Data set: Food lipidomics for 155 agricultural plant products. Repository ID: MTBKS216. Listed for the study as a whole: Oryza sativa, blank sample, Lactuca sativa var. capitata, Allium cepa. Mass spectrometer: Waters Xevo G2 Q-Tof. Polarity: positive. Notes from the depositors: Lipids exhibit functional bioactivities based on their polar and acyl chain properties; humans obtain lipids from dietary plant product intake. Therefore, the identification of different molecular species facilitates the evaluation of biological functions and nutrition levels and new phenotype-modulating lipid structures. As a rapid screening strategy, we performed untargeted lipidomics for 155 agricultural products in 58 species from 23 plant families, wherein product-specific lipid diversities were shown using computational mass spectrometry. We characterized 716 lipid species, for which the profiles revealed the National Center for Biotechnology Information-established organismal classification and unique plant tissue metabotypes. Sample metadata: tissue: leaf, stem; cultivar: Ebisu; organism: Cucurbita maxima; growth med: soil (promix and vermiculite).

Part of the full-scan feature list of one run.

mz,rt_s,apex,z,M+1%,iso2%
188.959,76,9.5e2,-,-,-
170.133,76,7.5e2,-,-,-
209.082,76,8.1e2,-,-,-
197.004,76,6.5e2,-,-,-
205.087,76,1.2e3,-,-,-
182.984,76,5.6e2,-,-,-
167.036,76,5.0e2,-,-,-
191.070,76,3.7e2,-,-,-
190.960,77,7.2e2,-,-,-
267.169,77,5.0e2,-,-,-
317.294,77,1.0e3,-,-,-
161.057,77,3.7e2,-,-,-
519.327,77,1.7e3,-,-,-
601.424,77,9.2e2,-,-,-
170.125,77,3.5e2,-,-,-
118.089,78,3.1e2,-,-,-
476.279,78,6.9e2,-,-,-
280.159,78,4.4e2,-,-,-
265.146,80,7.9e2,-,-,-
282.169,80,5.6e2,-,-,-
375.243,80,4.0e2,-,-,-
962.008,80,3.5e2,-,-,-
317.287,80,4.7e2,-,-,-
188.956,80,9.1e2,-,-,-
129.103,80,4.8e2,-,-,-
316.318,81,6.6e2,-,-,-
155.973,81,4.5e2,-,-,-
601.440,81,3.8e2,-,-,-
273.189,81,3.4e2,-,-,-
375.234,82,3.0e2,-,-,-
961.272,82,8.7e2,-,-,-
190.956,82,7.6e2,-,-,-
149.938,82,4.0e2,-,-,-
962.028,83,1.0e3,-,-,-
962.276,83,8.9e2,-,-,-
476.274,83,8.1e2,-,-,-
1282.044,83,6.9e2,-,-,-
1282.703,83,3.6e2,-,-,-
282.164,83,4.2e2,-,-,-
1283.028,83,3.8e2,-,-,-
